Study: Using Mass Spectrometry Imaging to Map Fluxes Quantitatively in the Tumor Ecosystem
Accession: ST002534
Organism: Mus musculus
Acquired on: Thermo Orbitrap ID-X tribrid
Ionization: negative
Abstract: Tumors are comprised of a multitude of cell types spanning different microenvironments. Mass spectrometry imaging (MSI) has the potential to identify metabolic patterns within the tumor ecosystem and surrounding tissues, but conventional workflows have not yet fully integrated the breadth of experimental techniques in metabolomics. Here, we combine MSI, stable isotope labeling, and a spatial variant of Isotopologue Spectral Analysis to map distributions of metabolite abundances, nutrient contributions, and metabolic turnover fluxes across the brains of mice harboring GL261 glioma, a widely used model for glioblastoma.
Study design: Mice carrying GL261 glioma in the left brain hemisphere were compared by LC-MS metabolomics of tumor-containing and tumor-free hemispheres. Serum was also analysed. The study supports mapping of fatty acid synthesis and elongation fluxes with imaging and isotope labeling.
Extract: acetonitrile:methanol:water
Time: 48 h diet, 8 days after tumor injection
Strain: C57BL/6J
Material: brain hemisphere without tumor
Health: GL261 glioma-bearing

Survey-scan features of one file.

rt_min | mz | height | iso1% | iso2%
13.26 | 99.043 | 4.2e3 | - | -
13.26 | 416.900 | 4.2e3 | - | -
13.26 | 287.900 | 3.5e3 | - | -
13.26 | 164.964 | 3.5e3 | - | -
13.26 | 309.951 | 3.4e3 | - | -
13.26 | 182.005 | 3.4e3 | - | -
13.26 | 230.948 | 3.2e3 | - | -
13.26 | 143.033 | 3.0e3 | - | -
13.26 | 163.963 | 2.8e3 | - | -
13.26 | 585.794 | 2.5e3 | - | -
13.29 | 150.962 | 3.3e4 | - | -
13.29 | 93.001 | 3.2e4 | - | -
13.29 | 99.006 | 3.0e4 | - | -
13.29 | 367.882 | 2.9e4 | 6 | -
13.29 | 204.971 | 2.8e4 | - | -
13.29 | 440.861 | 2.6e4 | 7 | -
13.29 | 190.955 | 2.0e4 | - | -
13.29 | 202.953 | 1.9e4 | - | -
13.29 | 506.833 | 1.8e4 | - | -
13.29 | 218.921 | 1.5e4 | - | -
13.29 | 612.799 | 1.4e4 | - | -
13.29 | 270.943 | 1.3e4 | - | -
13.29 | 324.885 | 1.2e4 | - | -
13.29 | 256.927 | 1.2e4 | - | -
13.29 | 310.935 | 1.0e4 | - | -
13.29 | 269.959 | 7.9e3 | - | -
13.29 | 189.943 | 7.8e3 | - | -
13.29 | 203.987 | 7.7e3 | - | -
13.29 | 98.022 | 7.5e3 | - | -
13.29 | 138.999 | 7.5e3 | - | -
13.29 | 95.980 | 7.3e3 | - | -
13.29 | 88.040 | 7.2e3 | - | -
13.29 | 173.495 | 7.1e3 | - | -
13.29 | 296.919 | 6.8e3 | - | -
13.29 | 376.907 | 5.6e3 | - | -
13.29 | 314.900 | 4.9e3 | - | -
13.29 | 190.943 | 4.8e3 | - | -
13.29 | 171.960 | 4.7e3 | - | -
13.29 | 100.002 | 4.6e3 | - | -
13.29 | 559.815 | 4.2e3 | - | -
13.29 | 362.891 | 4.0e3 | - | -
13.29 | 244.963 | 3.8e3 | - | -
13.29 | 181.009 | 3.8e3 | - | -
13.29 | 154.947 | 3.5e3 | - | -
13.29 | 665.781 | 3.0e3 | - | -
13.29 | 718.755 | 3.0e3 | - | -
13.29 | 654.787 | 2.6e3 | - | -
13.29 | 453.851 | 2.5e3 | - | -
13.29 | 482.870 | 2.3e3 | - | -
13.29 | 402.884 | 2.2e3 | - | -
13.29 | 142.012 | 2.1e3 | - | -
13.29 | 482.873 | 2.1e3 | - | -
13.29 | 138.015 | 1.7e3 | - | -
13.33 | 824.717 | 7.6e3 | - | -
13.33 | 546.825 | 6.8e3 | - | -
13.33 | 116.959 | 5.5e3 | - | -
13.33 | 536.816 | 4.7e3 | - | -
13.33 | 294.897 | 4.5e3 | - | -
13.33 | 268.918 | 3.4e3 | - | -
13.33 | 277.924 | 2.0e3 | - | -
13.36 | 204.913 | 1.4e4 | - | -
13.36 | 138.941 | 7.2e3 | - | -
13.36 | 521.826 | 2.4e3 | - | -
13.36 | 96.009 | 2.3e3 | - | -
13.36 | 146.966 | 2.1e3 | - | -
13.39 | 178.934 | 8.0e3 | - | -
13.39 | 355.872 | 5.0e3 | - | -
13.39 | 408.854 | 4.8e3 | - | -
13.42 | 310.878 | 2.6e4 | - | -
13.42 | 350.870 | 1.7e4 | - | -
13.42 | 416.842 | 1.7e4 | - | -
13.42 | 72.970 | 1.1e4 | - | -
13.42 | 160.946 | 8.1e3 | - | -
13.42 | 288.896 | 5.6e3 | - | -
13.42 | 118.957 | 5.4e3 | - | -
13.42 | 375.869 | 5.1e3 | - | -
13.42 | 107.934 | 4.4e3 | - | -
13.42 | 284.899 | 4.0e3 | - | -
13.42 | 522.805 | 3.5e3 | - | -
13.42 | 246.904 | 2.6e3 | - | -
13.42 | 446.823 | 2.6e3 | - | -
13.42 | 80.965 | 2.3e3 | - | -
13.42 | 220.945 | 1.9e3 | - | -
13.45 | 220.887 | 3.0e4 | - | -
13.45 | 212.912 | 2.8e4 | - | -
13.45 | 178.934 | 1.8e4 | - | -
13.45 | 274.887 | 1.1e4 | - | -
13.45 | 366.844 | 9.6e3 | - | -
13.45 | 432.816 | 7.4e3 | - | -
13.45 | 83.025 | 6.1e3 | - | -
13.45 | 114.980 | 5.5e3 | - | -
13.45 | 206.911 | 4.2e3 | - | -
13.45 | 266.914 | 3.5e3 | - | -
13.45 | 380.851 | 2.9e3 | - | -
13.45 | 340.859 | 2.5e3 | - | -
13.45 | 200.942 | 2.3e3 | - | -
13.45 | 286.916 | 1.8e3 | - | -
13.49 | 260.880 | 3.0e4 | - | -
13.49 | 326.852 | 1.8e4 | - | -
13.49 | 448.791 | 6.4e3 | - | -
13.49 | 382.818 | 6.2e3 | - | -
13.49 | 234.895 | 6.1e3 | - | -
13.49 | 304.870 | 4.8e3 | - | -
13.49 | 244.932 | 4.4e3 | - | -
13.49 | 262.878 | 3.9e3 | - | -
13.49 | 296.895 | 3.7e3 | - | -
13.49 | 121.029 | 3.2e3 | - | -
13.49 | 140.940 | 2.7e3 | - | -
13.49 | 356.833 | 2.3e3 | - | -
13.49 | 328.850 | 2.2e3 | - | -
13.49 | 252.905 | 2.2e3 | - | -
13.52 | 342.825 | 1.8e4 | - | -
13.52 | 154.915 | 1.5e4 | - | -
13.52 | 105.936 | 1.0e4 | - | -
13.52 | 144.954 | 1.0e4 | - | -
13.52 | 166.936 | 7.4e3 | - | -
13.52 | 94.993 | 7.1e3 | - | -
13.52 | 290.861 | 6.7e3 | - | -
13.52 | 398.792 | 5.1e3 | - | -
13.52 | 464.764 | 5.1e3 | - | -
13.52 | 344.823 | 3.9e3 | - | -
13.52 | 196.906 | 2.0e3 | - | -
13.52 | 412.800 | 1.8e3 | - | -
13.52 | 404.826 | 1.8e3 | - | -
13.55 | 276.854 | 2.8e4 | - | -
13.55 | 180.952 | 1.3e4 | - | -
13.55 | 194.908 | 1.0e4 | - | -
13.55 | 320.844 | 7.1e3 | - | -
13.55 | 278.852 | 5.7e3 | - | -
13.55 | 90.028 | 5.0e3 | - | -
13.55 | 282.888 | 4.8e3 | - | -
13.55 | 74.968 | 4.5e3 | - | -
13.55 | 75.962 | 3.6e3 | - | -
13.55 | 99.020 | 3.2e3 | - | -
13.55 | 420.800 | 3.2e3 | - | -
13.55 | 480.738 | 3.1e3 | - | -
13.55 | 496.711 | 2.6e3 | - | -
13.55 | 220.883 | 2.3e3 | - | -
13.55 | 74.025 | 2.3e3 | - | -
13.55 | 322.842 | 2.1e3 | - | -
13.58 | 158.970 | 1.5e4 | - | -
13.58 | 358.799 | 1.4e4 | - | -
13.58 | 144.954 | 1.4e4 | - | -
13.58 | 92.022 | 8.9e3 | - | -
13.58 | 196.926 | 8.6e3 | - | -
13.58 | 182.910 | 4.5e3 | - | -
13.58 | 262.904 | 3.8e3 | - | -
13.58 | 298.862 | 3.6e3 | - | -
13.58 | 414.766 | 3.4e3 | - | -
13.58 | 360.797 | 3.3e3 | - | -
13.58 | 376.772 | 3.2e3 | - | -
13.58 | 458.755 | 3.2e3 | - | -
13.58 | 139.976 | 3.0e3 | - | -
13.58 | 156.914 | 2.9e3 | - | -
13.62 | 154.915 | 2.4e4 | - | -
13.62 | 100.965 | 1.8e4 | - | -
13.62 | 72.969 | 1.3e4 | - | -
13.62 | 338.816 | 3.3e3 | - | -
13.62 | 242.895 | 2.3e3 | - | -
13.65 | 95.986 | 2.4e4 | - | -
13.65 | 260.906 | 2.3e4 | - | -
13.65 | 114.980 | 1.8e4 | - | -
13.65 | 236.858 | 1.0e4 | - | -
13.65 | 94.993 | 8.4e3 | - | -
13.65 | 198.903 | 7.8e3 | - | -
13.65 | 210.882 | 7.3e3 | - | -
13.65 | 294.826 | 6.0e3 | - | -
13.65 | 134.047 | 4.6e3 | - | -
13.65 | 118.964 | 3.8e3 | - | -
13.65 | 75.009 | 3.6e3 | - | -
13.65 | 236.856 | 3.5e3 | - | -
13.65 | 198.901 | 2.2e3 | - | -
13.65 | 430.740 | 2.2e3 | - | -
13.68 | 160.947 | 3.4e4 | - | -
13.68 | 292.828 | 2.6e4 | - | -
13.68 | 156.944 | 1.8e4 | - | -
13.68 | 336.818 | 1.3e4 | - | -
13.68 | 374.773 | 1.0e4 | - | -
13.68 | 250.869 | 9.5e3 | - | -
13.68 | 306.835 | 8.2e3 | - | -
13.68 | 312.869 | 7.5e3 | - | -
13.68 | 95.980 | 7.3e3 | - | -
13.68 | 436.774 | 7.1e3 | - | -
13.68 | 272.892 | 5.4e3 | - | -
13.68 | 88.040 | 5.2e3 | - | -
13.68 | 125.900 | 5.0e3 | - | -
13.68 | 350.825 | 4.4e3 | - | -
13.68 | 75.962 | 4.0e3 | - | -
13.68 | 438.772 | 3.2e3 | - | -
13.68 | 474.730 | 2.5e3 | - | -
13.68 | 450.782 | 2.5e3 | - | -
13.68 | 310.890 | 2.4e3 | - | -
13.68 | 96.970 | 2.3e3 | - | -
13.68 | 77.970 | 2.3e3 | - | -
13.68 | 240.858 | 2.1e3 | - | -
13.68 | 258.927 | 1.8e3 | - | -
13.68 | 296.874 | 1.8e3 | - | -
13.68 | 252.867 | 1.8e3 | - | -
13.68 | 512.687 | 1.8e3 | - | -
13.71 | 83.025 | 5.4e3 | - | -
13.71 | 173.496 | 5.3e3 | - | -
13.71 | 96.978 | 5.0e3 | - | -
13.71 | 116.963 | 4.6e3 | - | -
13.71 | 388.781 | 3.9e3 | - | -
13.71 | 116.964 | 3.1e3 | - | -
13.71 | 80.965 | 2.6e3 | - | -
13.71 | 78.961 | 2.4e3 | - | -
13.71 | 488.738 | 1.9e3 | - | -
13.71 | 308.833 | 1.9e3 | - | -
13.71 | 252.893 | 1.8e3 | - | -
13.75 | 93.019 | 5.0e3 | - | -
13.75 | 212.908 | 2.4e3 | - | -
13.78 | 87.009 | 5.3e3 | - | -
13.78 | 372.807 | 3.2e3 | - | -
13.78 | 121.029 | 2.8e3 | - | -
13.78 | 148.040 | 2.2e3 | - | -
13.78 | 502.745 | 2.2e3 | - | -
13.78 | 161.945 | 1.8e3 | - | -
13.81 | 85.030 | 4.5e3 | - | -
13.81 | 116.928 | 3.8e3 | - | -
13.81 | 82.030 | 2.3e3 | - | -
13.81 | 97.041 | 2.0e3 | - | -
13.81 | 486.770 | 2.0e3 | - | -
13.85 | 112.052 | 1.3e4 | - | -
13.85 | 426.833 | 5.7e3 | - | -
13.85 | 94.990 | 5.6e3 | - | -
13.85 | 464.789 | 4.1e3 | - | -
13.85 | 90.971 | 3.9e3 | - | -
13.85 | 92.025 | 3.5e3 | - | -
13.85 | 130.087 | 3.3e3 | - | -
13.85 | 272.880 | 2.5e3 | - | -
13.85 | 428.774 | 2.3e3 | - | -
13.85 | 356.833 | 2.0e3 | - | -
13.85 | 118.009 | 1.9e3 | - | -
13.85 | 412.799 | 1.7e3 | - | -
13.88 | 93.001 | 3.6e4 | - | -
13.88 | 133.014 | 6.8e3 | - | -
13.88 | 448.814 | 4.3e3 | - | -
13.88 | 135.045 | 2.5e3 | - | -
13.88 | 172.958 | 2.3e3 | - | -
13.88 | 252.905 | 2.2e3 | - | -
13.88 | 117.019 | 2.2e3 | - | -
13.88 | 74.994 | 1.8e3 | - | -
13.88 | 470.796 | 1.8e3 | - | -
13.92 | 101.024 | 2.1e4 | - | -
13.92 | 94.993 | 1.8e4 | - | -
13.92 | 191.019 | 8.0e3 | - | -
13.92 | 388.877 | 7.8e3 | - | -
13.92 | 95.980 | 7.3e3 | - | -
13.92 | 93.019 | 6.4e3 | - | -
13.92 | 88.040 | 5.9e3 | - | -
13.92 | 175.960 | 5.2e3 | - | -
13.92 | 274.887 | 4.5e3 | - | -
13.92 | 98.025 | 4.4e3 | - | -
13.92 | 586.823 | 4.2e3 | - | -
13.92 | 99.020 | 4.1e3 | - | -
13.92 | 157.949 | 3.3e3 | - | -
13.92 | 124.040 | 3.0e3 | - | -
13.92 | 564.840 | 2.9e3 | - | -
13.92 | 121.029 | 2.9e3 | - | -
13.92 | 96.009 | 2.3e3 | - | -
13.92 | 216.922 | 2.2e3 | - | -
13.92 | 646.760 | 1.9e3 | - | -
13.95 | 92.034 | 3.5e4 | - | -
13.95 | 410.858 | 6.8e3 | - | -
13.95 | 91.040 | 4.8e3 | - | -
13.95 | 432.841 | 4.1e3 | - | -
13.95 | 608.805 | 2.5e3 | - | -
13.95 | 87.045 | 1.9e3 | - | -
13.95 | 109.041 | 1.8e3 | - | -
13.95 | 215.937 | 1.8e3 | - | -
13.98 | 87.009 | 5.2e3 | - | -
13.98 | 294.861 | 1.8e3 | - | -
14.02 | 158.950 | 4.1e3 | - | -
14.02 | 121.041 | 3.7e3 | - | -
14.02 | 116.035 | 1.9e3 | - | -
14.02 | 236.920 | 1.7e3 | - | -
14.02 | 120.972 | 1.7e3 | - | -
14.05 | 176.961 | 6.6e3 | - | -
14.05 | 88.988 | 2.5e3 | - | -
14.05 | 129.056 | 2.0e3 | - | -
14.05 | 256.947 | 2.0e3 | - | -
14.05 | 434.817 | 1.7e3 | - | -
14.08 | 92.034 | 3.4e4 | - | -
14.08 | 144.975 | 7.5e3 | - | -
14.08 | 90.971 | 5.0e3 | - | -
14.08 | 98.025 | 4.9e3 | - | -
14.08 | 75.962 | 3.5e3 | - | -
14.08 | 97.041 | 2.5e3 | - | -
14.08 | 218.921 | 2.1e3 | - | -
14.08 | 100.040 | 2.0e3 | - | -
14.12 | 194.906 | 1.2e4 | - | -
14.12 | 91.031 | 4.4e3 | - | -
14.12 | 99.926 | 3.1e3 | - | -
14.12 | 117.019 | 2.5e3 | - | -
14.12 | 195.906 | 2.1e3 | - | -
14.12 | 105.044 | 2.1e3 | - | -
14.15 | 116.928 | 1.6e4 | - | -
14.15 | 78.957 | 2.9e3 | - | -
14.15 | 96.970 | 2.8e3 | - | -
14.15 | 154.960 | 2.5e3 | - | -
14.18 | 214.937 | 1.4e4 | - | -
14.18 | 99.020 | 3.7e3 | - | -
14.18 | 124.040 | 2.1e3 | - | -
14.22 | 90.971 | 5.7e3 | - | -
14.22 | 91.040 | 4.0e3 | - | -
14.22 | 166.957 | 3.7e3 | - | -
14.22 | 216.922 | 3.2e3 | - | -
14.22 | 96.009 | 2.3e3 | - | -
14.22 | 74.994 | 2.0e3 | - | -
14.25 | 133.014 | 6.2e3 | - | -
14.25 | 148.040 | 3.4e3 | - | -
14.25 | 200.953 | 1.9e3 | - | -
14.28 | 87.009 | 5.4e3 | - | -
14.28 | 111.020 | 1.8e3 | - | -
14.31 | 96.977 | 5.3e3 | - | -
14.31 | 75.962 | 3.4e3 | - | -
14.31 | 116.035 | 2.3e3 | - | -
14.31 | 215.937 | 1.9e3 | - | -
14.35 | 130.087 | 2.9e3 | - | -
14.35 | 74.025 | 2.3e3 | - | -
14.35 | 131.035 | 1.9e3 | - | -
14.38 | 93.019 | 6.2e3 | - | -
14.38 | 92.025 | 4.5e3 | - | -
14.38 | 172.958 | 2.6e3 | - | -
14.38 | 88.988 | 2.3e3 | - | -
14.38 | 115.040 | 2.1e3 | - | -
14.41 | 76.970 | 3.4e4 | - | -
14.41 | 94.993 | 2.7e4 | - | -
14.41 | 191.020 | 1.4e4 | - | -
14.41 | 166.054 | 6.9e3 | - | -
14.41 | 256.918 | 5.9e3 | - | -
14.41 | 592.831 | 3.2e3 | - | -
14.41 | 124.040 | 3.1e3 | - | -
14.41 | 216.922 | 2.9e3 | - | -
14.41 | 80.965 | 2.8e3 | - | -
14.41 | 135.045 | 2.8e3 | - | -
14.41 | 116.072 | 2.6e3 | - | -
14.41 | 120.972 | 2.2e3 | - | -
14.41 | 154.947 | 2.2e3 | - | -
14.41 | 142.051 | 2.1e3 | - | -
14.41 | 97.041 | 2.0e3 | - | -
14.41 | 179.056 | 2.0e3 | - | -
14.45 | 234.936 | 3.0e4 | - | -
14.45 | 548.867 | 1.2e4 | - | -
14.45 | 570.848 | 6.3e3 | - | -
14.45 | 91.031 | 4.8e3 | - | -
14.45 | 254.930 | 2.0e3 | - | -
14.48 | 312.913 | 3.9e3 | - | -
14.48 | 118.009 | 2.8e3 | - | -
14.48 | 105.044 | 2.0e3 | - | -
14.48 | 74.991 | 1.8e3 | - | -
14.51 | 102.056 | 3.3e3 | - | -
14.51 | 87.045 | 2.1e3 | - | -
14.51 | 594.793 | 1.9e3 | - | -
14.54 | 98.025 | 5.5e3 | - | -
14.54 | 96.009 | 2.3e3 | - | -
14.54 | 94.001 | 2.0e3 | - | -
14.58 | 92.034 | 3.4e4 | - | -
14.58 | 94.993 | 2.6e4 | - | -
14.58 | 173.496 | 5.1e3 | - | -
14.58 | 99.020 | 4.0e3 | - | -
14.58 | 372.890 | 3.9e3 | - | -
14.58 | 572.812 | 3.9e3 | - | -
14.58 | 350.911 | 1.8e3 | - | -
14.61 | 105.936 | 1.1e4 | - | -
14.61 | 85.030 | 3.9e3 | - | -
14.61 | 154.960 | 3.0e3 | - | -
14.61 | 93.009 | 2.6e3 | - | -
14.61 | 120.972 | 2.6e3 | - | -
14.61 | 135.045 | 2.3e3 | - | -
14.61 | 113.036 | 2.1e3 | - | -
14.61 | 114.936 | 1.9e3 | - | -
14.61 | 234.918 | 1.8e3 | - | -
14.64 | 178.051 | 5.1e3 | - | -
14.64 | 107.934 | 4.5e3 | - | -
14.64 | 138.935 | 3.8e3 | - | -
14.64 | 75.009 | 3.7e3 | - | -
14.64 | 74.025 | 2.4e3 | - | -
14.64 | 172.970 | 1.8e3 | - | -
14.67 | 83.025 | 6.6e3 | - | -
14.67 | 94.992 | 4.9e3 | - | -
14.67 | 96.977 | 4.6e3 | - | -
14.67 | 116.959 | 2.9e3 | - | -
14.67 | 179.056 | 2.1e3 | - | -
14.67 | 560.840 | 2.0e3 | - | -
14.67 | 111.020 | 1.9e3 | - | -
14.67 | 117.019 | 1.9e3 | - | -
14.67 | 196.867 | 1.8e3 | - | -
14.71 | 117.929 | 4.9e3 | - | -
14.71 | 195.906 | 4.3e3 | - | -
14.71 | 93.009 | 2.3e3 | - | -
14.71 | 129.056 | 2.0e3 | - | -
14.71 | 100.040 | 1.8e3 | - | -
14.74 | 121.029 | 3.4e3 | - | -
14.74 | 97.041 | 2.3e3 | - | -
14.74 | 74.994 | 2.1e3 | - | -
14.77 | 91.021 | 3.6e4 | - | -
14.77 | 94.980 | 2.7e4 | - | -
14.77 | 350.914 | 5.1e3 | - | -
